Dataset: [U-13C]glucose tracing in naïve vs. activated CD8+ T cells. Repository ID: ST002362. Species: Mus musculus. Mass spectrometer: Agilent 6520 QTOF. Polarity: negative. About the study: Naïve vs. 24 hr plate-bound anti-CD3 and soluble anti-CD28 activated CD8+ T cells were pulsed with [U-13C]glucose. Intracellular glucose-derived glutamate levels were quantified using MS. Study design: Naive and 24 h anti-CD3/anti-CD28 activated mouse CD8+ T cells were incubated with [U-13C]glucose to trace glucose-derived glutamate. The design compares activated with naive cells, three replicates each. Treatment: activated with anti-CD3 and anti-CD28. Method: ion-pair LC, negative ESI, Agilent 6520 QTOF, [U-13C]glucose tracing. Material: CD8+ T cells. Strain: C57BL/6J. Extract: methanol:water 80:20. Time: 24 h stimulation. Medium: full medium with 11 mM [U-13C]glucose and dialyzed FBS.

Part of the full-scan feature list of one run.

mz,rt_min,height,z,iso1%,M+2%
400.124,7.32,1.2e4,1,11,4
217.058,7.33,8.1e4,-,-,-
228.064,7.34,2.8e5,-,-,-
594.196,7.34,2.3e4,1,20,5
296.051,7.35,5.1e3,-,-,-
960.329,7.35,5.0e3,1,36,14
168.043,7.35,9.8e4,1,5,1
777.262,7.35,1.8e4,1,24,7
829.230,7.35,8.1e3,1,23,10
229.067,7.35,1.9e4,1,23,-
646.165,7.37,9.2e3,1,20,6
218.036,7.37,1.8e4,-,-,-
955.972,7.38,7.0e3,1,24,35
220.033,7.38,6.4e3,-,-,-
280.034,7.39,3.8e4,-,-,-
96.966,7.48,3.8e4,-,-,-
352.056,7.48,8.1e3,-,-,-
196.036,7.48,8.4e3,-,-,-
135.039,7.48,5.4e3,-,-,-
193.026,7.48,2.8e4,1,21,-
179.056,7.48,2.7e4,1,8,2
277.033,7.48,2.3e4,1,7,-
231.081,7.48,1.0e4,-,-,-
134.036,7.48,7.6e3,-,-,-
359.119,7.48,7.4e3,1,15,-
225.062,7.49,2.7e5,1,9,2
215.033,7.49,1.0e5,1,6,32
237.091,7.49,2.0e4,1,14,-
132.030,7.49,1.4e4,-,-,-
195.033,7.49,1.3e4,-,-,-
239.035,7.49,8.2e3,-,-,-
367.104,7.49,6.4e3,1,16,-
306.075,7.49,5.8e3,1,21,-
234.029,7.49,5.3e3,-,-,-
140.012,7.49,7.9e4,1,4,2
320.075,7.49,2.5e4,1,15,5
323.078,7.50,1.4e4,1,13,-
191.019,7.50,9.8e3,-,-,-
207.999,7.50,4.9e3,-,-,-
237.988,7.50,1.1e4,-,-,-
281.031,7.51,1.2e4,1,14,-
78.959,7.52,8.8e3,-,-,-
280.054,7.54,1.6e4,-,-,-
451.123,7.63,7.4e3,-,-,-
389.125,7.63,4.8e3,-,-,-
308.076,7.66,1.1e4,1,6,-
351.072,7.73,3.3e4,-,-,-
352.075,7.73,1.8e4,-,-,-
346.056,7.73,5.4e3,1,19,20
353.079,7.73,9.1e3,-,-,-
265.042,7.81,1.6e4,-,-,-
368.054,7.84,5.5e3,-,-,-
401.090,7.84,9.8e3,1,15,-
619.300,7.84,5.6e3,1,27,-
347.216,7.85,7.2e3,1,19,-
383.192,7.85,6.9e3,1,18,41
287.097,7.85,6.1e3,1,15,-
131.082,7.85,5.9e3,-,-,-
173.104,7.85,1.2e5,1,8,1
248.960,7.85,1.7e4,-,-,-
209.080,7.85,6.3e3,1,11,33
369.198,7.85,1.3e4,1,17,-
271.081,7.86,1.1e4,-,-,-
241.091,7.86,8.9e3,1,11,-
293.060,7.86,5.7e3,-,-,-
154.062,7.94,4.2e4,1,8,-
268.054,7.94,5.6e3,1,15,-
145.097,7.96,7.8e3,1,9,-
296.056,8.01,7.4e3,-,-,-
633.126,8.18,6.4e3,-,-,-
613.152,8.19,1.3e5,1,49,76
611.145,8.19,9.7e4,1,35,-
617.163,8.19,4.9e4,1,59,35
193.026,8.19,8.8e3,-,-,-
635.134,8.20,7.9e3,1,58,85
645.189,8.22,7.8e3,1,35,34
425.080,8.23,6.1e3,1,25,-
336.070,8.24,9.6e4,1,7,-
333.059,8.24,2.1e4,1,12,17
347.104,8.27,5.0e3,-,-,-
445.052,8.39,1.1e4,-,-,-
450.070,8.39,1.5e4,1,43,-
452.076,8.40,6.5e3,-,-,-
550.087,8.41,2.2e4,1,52,26
102.935,8.43,6.7e3,-,-,-
192.929,8.43,6.2e3,-,-,-
340.858,8.43,6.0e3,1,11,69
190.928,8.45,9.5e3,1,6,-
306.909,8.45,8.9e3,1,20,51
304.909,8.46,1.2e4,1,21,-
160.976,8.49,8.8e3,-,-,-
226.966,8.50,5.5e3,-,-,-
500.920,8.50,5.4e3,-,-,-
386.939,8.50,1.4e4,-,-,-
272.959,8.51,5.4e4,1,29,31
387.941,8.51,6.4e3,-,-,-
158.978,8.52,5.8e4,1,17,-
114.989,8.52,9.4e3,-,-,-
388.938,8.52,6.9e3,-,-,-
262.930,8.52,6.8e3,-,-,-
340.946,8.53,7.0e3,-,-,-
955.972,8.56,7.4e3,-,-,-
146.938,8.79,9.7e3,-,-,-
621.124,8.80,5.7e3,-,-,-
190.928,8.82,1.0e4,-,-,-
619.118,8.82,1.3e4,-,-,-
620.120,8.85,5.3e3,-,-,-
963.413,8.94,4.9e3,-,-,-
304.914,9.00,1.2e4,1,9,-
174.956,9.01,3.8e4,1,4,-
578.091,9.14,5.1e3,-,-,-
576.084,9.15,1.1e4,-,-,-
248.960,10.58,9.9e3,1,8,-
